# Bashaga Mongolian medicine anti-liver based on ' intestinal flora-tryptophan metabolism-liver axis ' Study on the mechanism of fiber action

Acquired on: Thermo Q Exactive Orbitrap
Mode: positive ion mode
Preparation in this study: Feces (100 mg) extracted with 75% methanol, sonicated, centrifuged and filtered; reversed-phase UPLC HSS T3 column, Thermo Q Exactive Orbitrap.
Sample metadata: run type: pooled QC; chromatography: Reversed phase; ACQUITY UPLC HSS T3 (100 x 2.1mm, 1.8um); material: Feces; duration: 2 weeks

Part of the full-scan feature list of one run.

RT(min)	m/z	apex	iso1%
3.78	277.180	3.0e5	-
3.78	565.371	2.8e5	-
3.82	167.071	2.0e6	-
3.82	176.071	1.5e6	-
3.82	387.253	1.5e6	28
3.82	193.086	8.9e5	-
3.82	262.238	8.8e5	-
3.82	252.123	8.3e5	-
3.82	211.097	5.8e5	-
3.82	299.237	4.7e5	-
3.82	315.196	4.7e5	-
3.82	883.412	4.4e5	-
3.82	473.290	2.8e5	-
3.82	477.284	2.4e5	-
3.82	519.332	2.4e5	-
3.82	341.211	1.8e5	-
3.85	375.322	2.0e6	24
3.85	455.316	1.3e6	27
3.85	339.253	9.7e5	-
3.85	359.258	7.5e5	-
3.85	447.311	7.3e5	-
3.85	427.321	7.2e5	-
3.85	369.243	6.9e5	-
3.85	351.232	5.8e5	-
3.85	144.081	5.6e5	-
3.85	459.311	5.4e5	-
3.85	409.310	5.4e5	-
3.85	341.247	5.3e5	-
3.85	441.300	5.3e5	-
3.85	385.238	5.2e5	-
3.85	425.251	5.1e5	-
3.85	331.191	4.3e5	-
3.85	457.295	4.2e5	-
3.85	414.231	4.1e5	-
3.85	443.279	4.1e5	-
3.85	461.289	3.9e5	-
3.85	475.306	3.6e5	-
3.85	475.342	3.6e5	-
3.85	271.206	3.1e5	-
3.85	432.319	2.4e5	-
3.85	415.285	1.5e5	-
3.89	609.328	1.5e6	46
3.89	239.164	1.5e6	-
3.89	412.306	1.4e6	-
3.89	190.050	1.2e6	-
3.89	440.194	1.1e6	-
3.89	333.243	9.4e5	-
3.89	879.380	8.7e5	-
3.89	471.310	8.3e5	-
3.89	349.201	7.6e5	-
3.89	241.143	7.3e5	-
3.89	449.327	6.4e5	-
3.89	257.175	5.8e5	-
3.89	461.326	4.9e5	-
3.89	487.342	4.5e5	-
3.89	404.252	4.3e5	-
3.89	409.221	4.0e5	-
3.89	423.289	3.8e5	-
3.89	563.355	3.7e5	-
3.89	469.331	3.7e5	-
3.89	445.331	3.6e5	-
3.89	293.186	3.6e5	-
3.89	303.196	3.3e5	-
3.89	254.175	3.2e5	-
3.89	305.211	3.0e5	-
3.89	491.337	2.9e5	-
3.89	503.299	2.7e5	-
3.89	343.227	2.4e5	-
3.96	613.359	1.0e6	51
3.96	249.112	7.6e5	-
3.96	384.238	6.9e5	-
3.96	397.257	5.8e5	-
3.96	373.306	5.5e5	-
3.96	347.222	5.4e5	-
3.96	114.128	4.4e5	-
3.96	307.263	4.2e5	-
3.96	420.274	3.4e5	-
3.96	464.284	2.8e5	-
4.00	369.225	2.2e6	-
4.00	363.253	1.7e6	-
4.00	407.279	1.4e6	-
4.00	269.117	1.1e6	-
4.00	403.248	9.8e5	-
4.00	431.316	8.6e5	-
4.00	401.269	4.8e5	-
4.00	287.201	4.7e5	-
4.00	276.204	4.3e5	-
4.00	471.347	4.2e5	-
4.00	369.264	3.0e5	-
4.00	257.190	2.2e5	-
4.00	155.107	1.9e5	-
4.00	271.649	1.8e5	-
4.00	259.170	1.7e5	-
4.03	164.107	2.2e6	-
4.03	401.337	2.0e6	-
4.03	473.327	1.2e6	31
4.03	347.243	6.1e5	-
4.03	401.161	4.5e5	-
4.03	446.298	2.0e5	-
4.07	363.301	2.2e6	23
4.07	182.118	2.0e6	-
4.07	414.321	1.8e6	-
4.07	139.018	1.8e6	-
4.07	190.086	1.8e6	-
4.07	416.246	9.6e5	-
4.07	277.144	8.5e5	-
4.07	417.264	8.2e5	-
4.07	399.253	5.9e5	-
4.07	412.197	5.7e5	-
4.07	149.096	5.4e5	-
4.07	245.154	5.1e5	-
4.07	472.349	4.9e5	-
4.07	219.102	4.0e5	-
4.07	361.238	3.7e5	-
4.07	417.225	3.7e5	-
4.07	501.320	3.5e5	-
4.07	123.080	3.5e5	-
4.07	148.133	3.4e5	-
4.07	489.358	2.4e5	-
4.07	383.258	2.2e5	-
4.07	278.196	2.0e5	-
4.07	417.335	2.0e5	-
4.07	451.320	2.0e5	-
4.11	214.253	8.7e5	-
4.11	195.138	6.7e5	-
4.11	135.117	5.1e5	-
4.11	102.536	4.5e5	-
4.11	359.222	3.8e5	-
4.11	128.144	3.4e5	-
4.11	370.259	2.7e5	-
4.11	151.036	2.6e5	-
4.11	112.520	1.8e5	-
4.14	297.243	2.2e6	-
4.14	279.232	1.8e6	-
4.14	110.522	1.4e6	-
4.14	150.092	1.4e6	-
4.14	246.059	1.4e6	-
4.14	109.023	1.1e6	-
4.14	367.332	1.1e6	-
4.14	333.264	1.1e6	-
4.14	439.357	6.2e5	33
4.14	125.987	4.4e5	-
4.14	118.123	2.6e5	-
4.14	611.343	2.5e5	-
4.14	180.990	2.2e5	-
4.14	421.347	2.0e5	-
4.14	224.012	2.0e5	-
4.14	322.246	1.8e5	-
4.14	381.226	1.8e5	-
4.14	111.541	1.7e5	-
4.14	143.107	1.5e5	-
4.14	166.086	1.4e5	-
4.18	277.216	1.3e6	17
4.18	302.233	6.4e5	-
4.18	334.246	6.0e5	-
4.18	379.247	4.0e5	-
4.18	384.395	3.2e5	-
4.18	359.270	2.8e5	-
4.18	125.096	1.8e5	-
4.18	167.999	1.6e5	-
4.22	331.081	1.7e6	-
4.22	295.227	1.7e6	-
4.22	353.231	1.2e6	17
4.22	229.144	4.6e5	-
4.22	323.222	1.9e5	-
4.22	179.071	1.5e5	-
4.25	243.102	2.2e6	-
4.25	147.044	2.2e5	-
4.29	249.185	2.1e6	17
4.29	391.285	1.9e6	25
4.29	359.185	1.4e6	-
4.29	365.316	1.4e6	27
4.29	285.664	1.4e6	-
4.29	337.252	9.8e5	-
4.29	277.144	9.7e5	-
4.29	351.253	9.6e5	-
4.29	267.159	8.2e5	-
4.29	377.196	8.2e5	-
4.29	267.196	6.9e5	-
4.29	123.044	6.5e5	-
4.29	133.065	4.8e5	-
4.29	221.117	1.9e5	-
4.29	107.050	1.5e5	-
4.32	281.117	2.5e6	-
4.32	437.301	1.5e6	24
4.32	383.327	1.4e6	25
4.32	443.316	9.4e5	40
4.32	471.311	8.8e5	31
4.32	425.305	6.1e5	33
4.32	315.232	4.6e5	-
4.32	257.226	3.6e5	-
4.32	343.263	3.3e5	-
4.32	289.216	2.6e5	-
4.32	136.076	2.0e5	-
4.32	416.324	1.9e5	-
4.32	174.954	1.7e5	-
4.36	177.055	2.2e6	-
4.36	489.321	9.4e5	27
4.36	410.411	8.5e5	-
4.36	427.267	7.4e5	-
4.36	442.280	6.4e5	-
4.36	209.081	5.9e5	-
4.36	427.355	4.1e5	-
4.36	485.326	3.3e5	-
4.36	503.337	3.1e5	-
4.36	441.373	2.9e5	-
4.36	491.336	2.7e5	-
4.36	467.316	2.4e5	-
4.36	470.276	2.2e5	-
4.36	545.345	2.2e5	-
4.36	364.233	2.1e5	-
4.36	149.060	2.1e5	-
4.36	491.300	1.8e5	-
4.36	486.328	1.8e5	-
4.36	114.965	1.5e5	-
4.36	549.341	1.4e5	-
4.40	439.320	1.1e6	33
4.40	455.277	1.0e6	-
4.40	411.326	6.4e5	-
4.40	443.280	3.5e5	-
4.40	144.138	3.5e5	-
4.40	505.315	2.4e5	-
4.40	172.206	2.0e5	-
4.43	326.105	2.3e6	-
4.43	149.133	2.1e6	-
4.43	209.154	2.0e6	-
4.43	275.128	1.6e6	-
4.43	316.285	1.4e6	-
4.43	595.349	1.3e6	38
4.43	441.337	1.0e6	31
4.43	151.076	9.2e5	-
4.43	411.359	7.0e5	-
4.43	371.106	6.9e5	-
4.43	136.022	5.9e5	-
4.43	253.216	5.7e5	-
4.43	459.348	5.3e5	-
4.43	247.133	5.2e5	-
4.43	423.326	5.0e5	-
4.43	470.239	3.9e5	-
4.43	421.307	3.8e5	-
4.43	261.221	3.1e5	-
4.43	243.138	2.8e5	-
4.43	387.183	2.7e5	-
4.43	265.144	2.6e5	-
4.43	217.195	2.4e5	-
4.43	483.310	1.9e5	-
4.43	415.284	1.8e5	-
4.43	263.201	1.8e5	-
4.43	529.350	1.6e5	-
4.43	163.148	1.5e5	-
4.47	315.253	1.4e6	-
4.47	333.264	1.0e6	-
4.47	358.168	9.6e5	-
4.47	227.164	7.1e5	-
4.47	373.306	5.7e5	-
4.47	303.171	3.6e5	-
4.47	119.086	3.6e5	-
4.47	213.148	2.6e5	-
4.47	341.247	2.0e5	-
4.47	383.277	1.9e5	-
4.51	347.258	1.1e6	-
4.51	259.097	8.9e5	-
4.51	355.295	6.5e5	-
4.51	255.211	3.5e5	-
4.54	482.330	2.1e6	38
4.54	442.301	2.0e6	-
4.54	361.285	2.0e6	24
4.54	457.331	1.1e6	31
4.54	480.315	1.1e6	-
4.54	271.115	1.0e6	-
4.54	244.264	8.0e5	-
4.54	272.258	6.3e5	-
4.54	258.243	6.1e5	-
4.54	349.321	6.0e5	-
4.54	447.257	4.4e5	-
4.54	289.253	3.4e5	-
4.54	425.275	2.7e5	-
4.54	354.250	2.2e5	-
4.54	478.338	2.1e5	-
4.54	237.185	1.9e5	-
4.54	431.279	1.7e5	-
4.54	429.337	1.6e5	-
4.54	283.191	1.5e5	-
4.58	391.284	1.8e6	28
4.58	363.217	3.3e5	-
4.58	441.373	2.5e5	-
4.58	112.520	2.0e5	-
4.58	456.318	1.8e5	-
4.62	473.327	1.5e6	33
4.62	427.321	7.0e5	-
4.62	356.267	3.2e5	-
4.68	333.242	6.2e5	-
4.68	163.039	4.6e5	-
4.68	256.264	4.0e5	-
4.68	313.274	1.7e5	-
4.72	363.253	1.0e6	-
4.72	456.281	8.8e5	-
4.72	288.290	6.9e5	-
4.72	345.087	6.2e5	-
4.72	269.211	4.7e5	-
4.72	345.243	3.8e5	-
4.72	251.201	3.8e5	-
4.72	383.327	3.7e5	-
4.72	251.164	2.9e5	-
4.72	271.206	1.7e5	-
4.72	439.255	1.5e5	-
4.72	327.232	1.4e5	-
4.76	378.312	1.2e6	-
4.76	387.253	1.1e6	27
4.76	354.191	6.0e5	-
4.76	165.091	5.9e5	-
4.76	385.343	4.7e5	-
4.76	460.327	2.4e5	-
4.76	293.186	2.4e5	-
4.76	500.322	1.6e5	-
4.80	123.079	5.4e5	-
4.80	113.071	1.9e5	-
4.83	482.330	1.7e6	35
4.83	480.353	7.4e5	20
4.83	405.264	5.1e5	26
4.83	200.230	2.5e5	-
4.83	464.321	2.4e5	40
4.83	261.149	1.7e5	-
4.87	316.285	1.8e6	19
4.87	353.230	1.7e6	17
4.87	313.237	1.7e6	19
4.87	439.321	1.5e6	25
4.87	309.279	1.0e6	20
4.87	413.374	1.0e6	-
4.87	382.332	8.0e5	-
4.87	323.258	6.7e5	-
4.87	446.308	6.2e5	-
4.87	381.262	4.3e5	-
4.87	409.257	3.9e5	-
4.87	296.258	3.7e5	-
4.87	200.228	3.5e5	-
4.87	421.310	3.4e5	-
4.87	369.264	3.0e5	-
4.87	531.366	2.6e5	-
4.87	515.336	2.0e5	-
4.87	528.281	1.8e5	-
4.87	130.155	1.5e5	-
4.90	475.342	6.2e5	33
4.90	140.082	3.3e5	-
4.94	256.300	2.0e6	-
4.94	595.349	1.6e6	32
4.94	228.196	1.4e6	-
4.94	500.343	1.2e6	28
4.94	295.227	1.2e6	-
4.94	473.363	8.5e5	28
4.94	232.133	4.8e5	-
4.94	199.976	4.1e5	-
4.94	181.988	2.5e5	-
4.94	593.333	2.1e5	-
4.94	491.373	2.0e5	-
4.94	193.159	1.9e5	-
4.94	207.175	1.9e5	-
4.94	183.989	1.5e5	-
4.94	130.522	1.5e5	-
4.94	186.956	1.4e5	-
4.98	471.347	1.1e6	34
4.98	425.341	1.1e6	29
4.98	443.352	7.1e5	27
4.98	453.336	6.8e5	40
4.98	423.362	5.6e5	-
4.98	433.332	4.5e5	-
4.98	485.326	4.5e5	-
4.98	421.347	3.0e5	-
4.98	407.331	2.9e5	-
4.98	489.358	2.1e5	-
4.98	483.316	2.0e5	-
4.98	493.293	1.9e5	-
4.98	688.375	1.5e5	-
4.98	513.356	1.4e5	-
5.01	280.264	1.2e6	20
5.01	363.301	7.2e5	27
5.01	427.357	5.2e5	37
5.01	411.362	4.0e5	35
5.05	330.264	2.3e6	18
5.05	298.274	1.1e6	18
5.05	412.254	6.1e5	-
5.09	295.191	9.9e5	-
5.09	310.274	5.5e5	-
5.09	272.258	4.1e5	-
5.09	404.327	3.8e5	27
5.09	292.264	2.5e5	-
5.09	195.102	2.1e5	-
5.12	109.522	9.3e5	-
5.12	223.133	5.2e5	-
5.12	112.520	3.8e5	-
5.12	407.279	3.7e5	-
5.16	367.332	1.6e6	-
5.16	455.352	9.6e5	34
5.16	437.341	5.2e5	29
5.20	514.322	1.6e6	-
5.20	412.246	1.2e6	-
5.20	423.363	9.0e5	33
5.20	324.202	8.3e5	-
5.20	519.278	7.4e5	-
5.20	459.284	6.9e5	-
